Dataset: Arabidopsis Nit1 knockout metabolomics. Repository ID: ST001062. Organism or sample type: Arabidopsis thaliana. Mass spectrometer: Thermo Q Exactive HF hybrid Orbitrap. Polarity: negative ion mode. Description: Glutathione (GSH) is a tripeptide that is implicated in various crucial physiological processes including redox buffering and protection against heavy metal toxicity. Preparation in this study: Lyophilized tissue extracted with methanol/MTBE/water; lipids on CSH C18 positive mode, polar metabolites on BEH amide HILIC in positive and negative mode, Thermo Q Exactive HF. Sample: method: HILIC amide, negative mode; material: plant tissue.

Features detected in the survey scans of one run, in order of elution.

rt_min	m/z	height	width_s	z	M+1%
5.90	133.013	6.9e5	9	-	-
5.90	656.148	5.9e5	2	1	34
5.90	517.157	4.4e5	3	-	-
5.90	289.057	4.2e5	12	1	14
5.90	451.146	3.9e5	4	-	-
5.90	223.097	3.3e5	4	-	-
5.90	406.031	3.1e5	3	-	-
5.93	121.028	1.4e6	2	1	13
5.93	187.941	3.6e5	4	-	-
5.93	533.167	3.3e5	3	-	-
5.93	184.007	3.0e5	2	-	-
5.94	338.953	1.1e6	3	-	-
5.94	84.769	2.0e6	5	-	-
5.94	223.071	1.1e6	4	-	-
5.94	222.997	6.8e5	2	-	-
5.94	207.030	5.1e5	3	-	-
5.94	519.100	4.9e5	6	-	-
5.94	163.039	4.4e5	4	-	-
5.94	75.463	3.9e5	4	-	-
5.94	150.027	3.9e5	5	-	-
5.94	337.364	3.5e5	4	-	-
5.94	717.109	3.0e5	3	1	25
5.95	164.047	1.9e6	5	1	12
5.95	225.065	1.4e6	5	1	14
5.95	75.462	1.1e6	5	-	-
5.95	701.135	6.0e5	3	-	-
5.95	169.788	3.2e5	5	-	-
5.95	75.573	3.1e5	5	-	-
5.95	135.044	3.1e5	4	-	-
5.95	85.020	3.0e5	5	-	-
5.95	480.000	2.9e5	4	-	-
5.96	510.075	3.5e5	2	-	-
5.96	340.793	3.2e5	4	-	-
5.97	149.023	4.3e6	5	-	-
5.97	71.013	2.2e6	7	1	2
5.97	121.028	1.7e6	4	-	-
5.97	421.050	6.0e5	4	-	-
5.97	340.800	3.5e5	2	-	-
5.97	84.768	3.6e6	5	-	-
5.97	115.002	2.2e6	6	-	-
5.97	208.037	2.1e6	5	1	13
5.97	817.146	1.7e6	3	1	37
5.97	321.062	1.6e6	5	1	20
5.97	85.019	6.2e5	5	-	-
5.97	337.151	6.2e5	4	-	-
5.97	193.014	6.2e5	5	-	-
5.97	371.135	5.6e5	3	-	-
5.97	179.071	5.3e5	5	-	-
5.97	422.042	4.6e5	4	-	-
5.97	371.102	3.1e5	3	-	-
5.97	402.068	3.0e5	4	-	-
5.98	119.266	1.2e6	2	-	-
5.98	315.011	5.3e5	2	-	-
5.98	513.089	3.8e5	6	-	-
5.98	331.576	3.6e5	5	-	-
5.98	346.827	3.1e5	7	-	-
5.99	241.002	2.4e6	2	-	-
5.99	98.955	1.6e6	3	-	-
5.99	557.022	1.5e6	2	-	-
5.99	259.013	9.5e5	3	-	-
5.99	196.923	7.5e5	3	-	-
5.99	176.916	6.0e5	3	-	-
5.99	119.269	5.7e5	2	-	-
5.99	71.011	5.2e5	6	-	-
5.99	310.093	4.0e5	3	-	-
5.99	97.958	3.0e5	3	-	-
6.00	226.862	3.3e6	2	-	-
6.00	144.908	2.5e6	2	-	-
6.00	91.002	1.9e6	6	-	-
6.00	438.998	1.7e6	6	1	24
6.00	379.943	8.9e5	2	-	-
6.00	563.102	8.1e5	3	-	-
6.00	320.959	7.0e5	3	-	-
6.00	225.865	6.8e5	2	-	-
6.00	283.086	5.1e5	4	-	-
6.00	146.904	4.2e5	2	-	-
6.00	527.011	1.7e6	3	1	21
6.00	111.763	1.5e6	2	-	-
6.00	111.766	7.1e5	3	-	-
6.00	787.135	6.1e5	3	1	48
6.00	895.115	5.8e5	2	-	-
6.00	545.022	4.9e5	2	-	-
6.00	258.062	3.8e5	3	-	-
6.00	285.001	2.9e5	3	-	-
6.01	815.161	3.2e5	2	-	-
6.03	496.079	2.2e6	3	1	17
6.03	372.043	3.6e5	3	-	-
6.04	339.091	5.7e5	4	-	-
6.04	101.507	3.8e5	2	-	-
6.05	369.083	1.4e6	6	1	17
6.05	231.932	1.0e6	7	-	-
6.05	115.002	8.4e5	4	-	-
6.05	293.070	7.8e5	8	1	12
6.05	675.107	7.0e5	2	-	-
6.05	182.996	4.4e5	3	-	-
6.05	519.100	4.1e5	3	-	-
6.05	179.038	4.0e5	11	-	-
6.05	339.180	3.7e5	2	-	-
6.05	368.099	3.3e5	2	-	-
6.05	187.941	3.2e5	5	-	-
